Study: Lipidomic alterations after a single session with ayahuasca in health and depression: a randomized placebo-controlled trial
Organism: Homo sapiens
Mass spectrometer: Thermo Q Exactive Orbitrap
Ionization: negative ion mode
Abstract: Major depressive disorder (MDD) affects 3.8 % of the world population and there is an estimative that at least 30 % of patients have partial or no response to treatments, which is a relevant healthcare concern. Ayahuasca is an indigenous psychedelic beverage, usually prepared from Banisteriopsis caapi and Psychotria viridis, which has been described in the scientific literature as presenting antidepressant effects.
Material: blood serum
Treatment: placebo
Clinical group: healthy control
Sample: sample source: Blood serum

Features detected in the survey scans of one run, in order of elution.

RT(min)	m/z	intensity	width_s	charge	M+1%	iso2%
1.08	301.1444	1.1e5	7	-	-	-
1.08	396.1458	9.7e4	10	-	-	-
1.08	375.1661	7.9e4	38	-	-	-
1.09	818.5829	8.2e4	45	-	-	-
1.09	284.9903	7.9e4	32	-	-	-
1.09	147.0129	7.9e4	51	-	-	-
1.09	276.9681	6.0e4	13	-	-	-
1.10	141.0610	2.2e5	13	-	-	-
1.10	144.0276	2.0e5	6	-	-	-
1.10	474.9077	8.1e4	6	-	-	-
1.10	153.0921	7.1e4	37	-	-	-
1.10	352.9285	6.9e4	24	-	-	-
1.12	148.9700	2.9e5	281	-	-	-
1.12	769.3363	2.0e5	5	-	-	-
1.12	256.9578	1.7e5	40	-	-	-
1.12	194.9398	1.6e5	52	-	-	-
1.12	300.9120	9.3e4	122	-	-	-
1.12	165.0407	8.6e4	27	-	-	-
1.12	771.3352	7.5e4	4	-	-	-
1.12	212.8347	7.0e4	4	-	-	-
1.12	290.9056	7.0e4	13	-	-	-
1.12	415.2336	6.7e4	21	-	-	-
1.13	796.3558	3.0e5	5	1	47	-
1.13	491.2284	1.1e5	4	-	-	-
1.13	176.9496	7.3e4	7	-	-	-
1.13	347.8782	6.9e4	6	-	-	-
1.13	192.9584	6.6e4	11	-	-	-
1.14	172.9499	9.0e4	10	-	-	-
1.14	283.1914	7.0e4	49	-	-	-
1.14	456.8430	6.3e4	70	-	-	-
1.15	519.2229	2.0e5	6	1	32	-
1.15	141.0280	7.2e4	28	-	-	-
1.17	125.9000	1.2e5	12	-	-	-
1.17	382.9148	8.8e4	3	-	-	-
1.17	141.0053	6.3e4	7	-	-	-
1.17	452.8718	6.2e4	30	-	-	-
1.19	219.0070	7.8e4	7	-	-	-
1.19	470.8278	6.5e4	13	-	-	-
1.19	359.2076	6.3e4	8	-	-	-
1.20	219.1057	2.4e5	5	-	-	-
1.20	835.3911	2.2e5	4	1	43	-
1.20	139.0230	9.6e4	54	-	-	-
1.21	327.1806	9.2e4	25	-	-	-
1.23	144.0277	2.4e5	28	-	-	-
1.23	410.1620	9.4e4	8	-	-	-
1.23	146.9184	8.3e4	33	-	-	-
1.23	374.9486	7.6e4	55	-	-	-
1.23	616.8227	7.4e4	44	-	-	-
1.23	339.2901	6.7e4	34	-	-	-
1.23	209.0670	6.7e4	17	-	-	-
1.24	445.1865	2.8e5	5	1	27	-
1.24	146.9720	1.5e5	23	-	-	-
1.24	477.2493	1.4e5	4	-	-	-
1.24	332.8838	1.3e5	58	-	-	-
1.24	271.2280	7.9e4	85	-	-	-
1.24	412.8735	6.9e4	21	-	-	-
1.24	175.9540	6.6e4	26	-	-	-
1.24	274.8792	6.2e4	38	-	-	-
1.24	172.1060	6.1e4	7	-	-	-
1.25	695.2992	1.9e5	5	1	47	-
1.25	314.8732	1.0e5	82	-	-	-
1.25	251.1482	7.6e4	65	-	-	-
1.26	722.3183	3.2e5	4	1	45	-
1.26	141.0616	1.9e5	7	-	-	-
1.28	468.3075	9.6e4	37	-	-	-
1.29	141.0114	4.0e5	9	-	-	-
1.29	225.1129	7.0e4	4	-	-	-
1.29	215.1651	6.8e4	60	-	-	-
1.30	758.0466	1.7e5	5	1	53	-
1.31	755.0711	7.9e4	5	-	-	-
1.34	141.0276	6.2e4	6	-	-	-
1.35	314.9817	1.2e5	33	-	-	-
1.35	172.9654	9.2e4	22	-	-	-
1.36	141.0113	3.9e5	16	-	-	-
1.36	430.8606	1.2e5	20	-	-	-
1.36	434.8862	8.3e4	21	-	-	-
1.36	169.9359	6.5e4	59	-	-	-
1.36	219.0071	6.4e4	5	-	-	-
1.37	402.9999	1.3e5	16	-	-	-
1.37	415.2337	7.0e4	11	-	-	-
1.37	512.8634	6.6e4	10	-	-	-
1.37	494.9075	6.2e4	18	-	-	-
1.39	158.9889	3.3e5	19	-	-	-
1.39	141.0122	3.1e5	5	-	-	-
1.39	270.9350	2.1e5	14	-	-	-
1.39	761.3545	1.4e5	4	-	-	-
1.39	142.9750	1.3e5	11	-	-	-
1.39	163.0763	7.3e4	7	-	-	-
1.40	320.9969	3.1e5	14	-	-	-
1.40	330.9016	2.0e5	19	-	-	-
1.40	238.9939	2.0e5	13	-	-	-
1.40	412.9049	1.9e5	19	-	-	-
1.40	352.9378	1.6e5	10	-	-	-
1.40	125.9002	1.1e5	13	-	-	-
1.40	162.9398	1.1e5	21	-	-	-
1.40	172.9500	1.0e5	11	-	-	-
1.40	357.9744	8.2e4	52	-	-	-
1.40	572.8289	6.4e4	24	-	-	-
1.40	434.9409	6.0e4	13	-	-	-
1.41	374.9196	9.7e4	12	-	-	-
1.42	168.9993	6.3e4	15	-	-	-
1.42	343.1760	6.3e4	73	-	-	-
1.44	157.9940	1.9e5	13	-	-	-
1.44	533.2751	1.8e5	5	1	28	-
1.44	408.8789	7.6e4	33	-	-	-
1.44	490.8275	6.3e4	13	-	-	-
1.45	329.1604	7.8e4	69	-	-	-
1.46	689.1762	8.4e4	4	-	-	-
1.46	463.0120	7.0e4	6	-	-	-
1.47	146.9718	1.4e5	7	-	-	-
1.47	172.9499	8.1e4	3	-	-	-
1.47	172.9649	8.1e4	11	-	-	-
1.48	141.0626	1.6e5	9	-	-	-
1.48	753.1884	6.4e4	3	-	-	-
1.50	299.1498	8.5e4	91	-	-	-
1.52	300.2625	6.5e4	12	-	-	-
1.53	387.2024	6.9e4	22	-	-	-
1.55	469.1398	1.9e5	4	-	-	-
1.55	146.9715	1.4e5	8	-	-	-
1.55	176.9837	6.1e4	13	-	-	-
1.55	241.0565	6.1e4	10	-	-	-
1.56	125.8999	8.8e4	5	-	-	-
1.56	169.1234	6.5e4	52	-	-	-
1.57	293.1246	3.2e5	5	-	-	-
1.57	376.9436	6.8e4	44	-	-	-
1.58	141.0114	3.5e5	10	-	-	-
1.60	467.3123	1.5e5	8	-	-	-
1.60	172.9500	8.5e4	7	-	-	-
1.60	122.0248	6.7e4	50	-	-	-
1.60	225.1130	6.4e4	37	-	-	-
1.61	117.0193	7.2e4	28	-	-	-
1.61	500.9158	6.7e4	8	-	-	-
1.61	398.9274	6.3e4	18	-	-	-
1.62	141.0611	1.8e5	8	-	-	-
1.63	144.0276	1.6e5	5	-	-	-
1.63	146.9599	1.4e5	19	-	-	-
1.63	125.9001	9.9e4	5	-	-	-
1.63	154.9951	6.0e4	73	-	-	-
1.65	141.0115	3.4e5	17	-	-	-
1.65	172.9498	8.4e4	7	-	-	-
1.65	139.0230	6.5e4	14	-	-	-
1.67	140.9720	1.8e5	19	-	-	-
1.67	146.9183	7.4e4	23	-	-	-
1.67	537.3464	6.6e4	76	-	-	-
1.68	221.0666	6.9e4	105	-	-	-
1.68	403.1968	6.5e4	16	-	-	-
1.70	257.1029	6.7e4	12	-	-	-
1.70	213.1132	6.6e4	36	-	-	-
1.70	375.1658	6.2e4	51	-	-	-
1.71	489.2477	7.7e4	15	-	-	-
1.73	131.0349	8.9e4	20	-	-	-
1.73	387.2024	7.2e4	65	-	-	-
1.73	165.0191	6.1e4	16	-	-	-
1.73	134.8651	6.0e4	4	-	-	-
1.74	136.9359	8.1e4	49	-	-	-
1.76	146.9710	1.3e5	8	-	-	-
1.76	172.9654	9.4e4	8	-	-	-
1.76	448.8461	7.1e4	16	-	-	-
1.77	125.9000	8.8e4	13	-	-	-
1.77	283.1914	6.4e4	102	-	-	-
1.77	452.2941	6.1e4	21	-	-	-
1.78	467.3120	1.3e5	5	-	-	-
1.78	451.8750	7.0e4	18	-	-	-
1.79	561.3064	1.0e5	4	-	-	-
1.79	183.0046	6.8e4	55	-	-	-
1.79	136.0165	6.0e4	27	-	-	-
1.82	401.2176	8.8e4	8	-	-	-
1.82	172.9500	7.9e4	10	-	-	-
1.82	519.2402	7.1e4	21	-	-	-
1.82	458.0102	7.0e4	8	-	-	-
1.83	155.1076	8.9e4	174	-	-	-
1.83	424.8560	7.0e4	27	-	-	-
1.86	141.0628	1.3e5	6	-	-	-
1.86	519.2795	6.3e4	32	-	-	-
1.86	214.1894	6.1e4	8	-	-	-
1.87	146.9597	1.5e5	11	-	-	-
1.87	255.1238	6.8e4	36	-	-	-
1.87	334.9383	6.3e4	98	-	-	-
1.87	474.9080	6.1e4	28	-	-	-
1.89	141.0614	2.2e5	23	-	-	-
1.89	146.9716	1.6e5	20	-	-	-
1.89	263.0126	6.2e4	10	-	-	-
1.91	141.0116	4.1e5	20	-	-	-
1.91	197.9631	2.1e5	7	-	-	-
1.91	418.9668	1.6e5	7	-	-	-
1.91	440.9488	1.2e5	4	-	-	-
1.91	469.0291	8.8e4	6	-	-	-
1.91	373.0103	8.8e4	6	-	-	-
1.91	402.9996	7.4e4	13	-	-	-
1.91	345.0155	7.2e4	4	-	-	-
1.91	327.0004	6.3e4	7	-	-	-
1.92	144.0277	2.5e5	10	-	-	-
1.92	209.0043	1.5e5	8	-	-	-
1.92	496.8898	1.2e5	24	1	38	-
1.92	118.0411	9.2e4	85	-	-	-
1.92	463.0121	6.3e4	9	-	-	-
1.93	500.9157	7.3e4	12	-	-	-
1.93	475.8533	6.2e4	22	-	-	-
1.94	125.9002	1.1e5	10	-	-	-
1.94	294.1790	6.1e4	9	-	-	-
